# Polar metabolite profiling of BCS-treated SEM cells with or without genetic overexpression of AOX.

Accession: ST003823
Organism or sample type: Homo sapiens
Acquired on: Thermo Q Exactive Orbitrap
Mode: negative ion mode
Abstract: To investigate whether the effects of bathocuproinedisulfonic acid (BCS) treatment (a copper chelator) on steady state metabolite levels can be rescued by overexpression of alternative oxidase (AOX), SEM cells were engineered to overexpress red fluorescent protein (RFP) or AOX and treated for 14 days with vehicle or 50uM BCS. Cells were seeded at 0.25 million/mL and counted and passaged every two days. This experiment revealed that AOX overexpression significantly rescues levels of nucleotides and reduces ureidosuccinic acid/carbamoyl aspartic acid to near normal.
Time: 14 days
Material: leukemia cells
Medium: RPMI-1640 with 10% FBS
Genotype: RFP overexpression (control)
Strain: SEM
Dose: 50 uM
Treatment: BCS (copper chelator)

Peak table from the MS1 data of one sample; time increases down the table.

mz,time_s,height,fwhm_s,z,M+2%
543.951,780,4.9e5,17,1,15
242.873,780,3.9e5,26,-,-
162.893,780,3.7e5,34,-,-
160.893,780,2.6e5,29,-,-
159.894,780,2.3e5,42,-,-
271.473,780,1.3e5,17,2,-
238.870,782,6.9e5,31,-,-
156.895,782,2.2e5,34,-,-
164.895,782,1.6e5,29,-,-
158.893,782,1.4e5,31,-,-
316.847,782,1.1e5,30,-,-
137.036,782,8.1e4,324,-,-
318.848,784,1.2e5,30,-,-
189.004,785,1.1e6,12,1,-
239.871,785,3.6e5,32,-,-
236.870,787,3.8e5,32,-,-
229.959,787,1.9e5,21,-,-
315.848,787,9.4e4,26,-,-
208.976,788,6.7e4,11,-,-
347.026,790,3.2e5,16,1,-
115.076,791,7.2e5,45,-,-
161.046,794,6.4e4,319,-,-
215.997,796,9.7e4,17,-,-
145.014,801,1.9e5,167,-,-
294.179,805,6.2e4,312,-,-
231.948,812,1.1e5,15,-,-
75.009,813,5.3e5,64,-,-
145.098,813,6.1e4,20,-,-
153.112,815,1.3e5,22,-,-
345.058,817,1.3e5,11,-,-
364.027,819,9.8e4,11,-,-
447.942,819,8.7e4,9,-,-
216.051,819,8.0e4,9,-,-
342.045,820,3.8e5,11,-,-
240.051,820,2.1e5,9,1,-
289.020,821,8.6e4,12,-,-
159.527,821,7.4e4,11,-,-
198.954,821,7.1e4,283,-,-
89.024,822,8.1e5,57,-,-
169.087,822,1.1e5,327,-,-
74.991,824,1.9e5,347,-,-
89.024,836,7.5e5,19,-,-
92.022,839,1.1e5,337,-,-
237.124,843,1.2e5,325,-,-
195.086,844,2.4e5,22,-,-
115.076,846,6.8e5,75,-,-
131.083,846,5.0e5,18,-,-
369.198,846,1.3e5,14,1,-
347.026,846,1.2e5,18,1,-
379.206,846,1.0e5,14,-,-
178.060,846,9.5e4,20,-,-
235.079,846,7.3e4,23,-,-
156.078,846,6.2e4,17,-,-
143.108,847,8.6e5,307,-,-
121.029,847,7.1e5,203,-,-
154.947,847,1.7e5,268,-,-
199.098,847,9.2e4,324,-,-
183.113,849,1.2e6,18,-,-
138.093,849,1.7e5,18,-,-
174.108,849,1.7e5,20,-,-
182.109,849,6.7e4,15,-,-
205.095,850,1.1e5,20,-,-
232.925,852,8.6e4,218,-,-
89.024,856,7.4e5,291,-,-
257.981,856,2.2e5,3,-,-
306.985,856,2.1e5,7,-,-
364.991,856,7.1e4,8,-,-
396.960,858,1.8e5,7,-,-
274.950,859,7.1e4,25,-,-
116.928,861,6.6e5,30,-,-
117.929,861,7.1e4,37,-,-
272.883,863,2.6e5,33,-,-
273.883,863,5.9e4,30,-,-
194.906,864,8.6e5,47,-,-
195.906,864,1.4e5,45,-,-
254.981,870,3.1e5,13,-,-
111.009,880,3.5e5,27,-,-
135.945,898,1.9e5,253,-,-
254.981,901,1.0e5,13,-,-
129.019,903,4.6e5,9,-,-
279.233,905,7.2e4,3,-,-
111.009,908,3.1e5,27,-,-
93.019,908,6.6e4,9,-,-
238.892,909,1.0e5,18,-,-
213.982,914,1.4e5,25,-,-
111.009,916,3.0e5,258,-,-
258.921,916,1.1e5,252,-,-
413.958,917,5.8e4,17,1,-
87.045,920,3.5e5,98,-,-
166.054,922,1.9e5,316,-,-
141.002,931,6.4e4,14,-,-
444.947,933,1.1e5,19,1,-
335.008,933,6.4e4,22,-,-
75.009,944,3.9e5,78,-,-
135.945,945,2.1e5,147,-,-
137.941,945,7.5e4,307,-,-
351.003,945,6.0e4,15,-,-
306.985,948,1.5e5,3,-,-
271.987,950,6.3e4,14,-,-
406.902,951,1.2e5,137,-,-
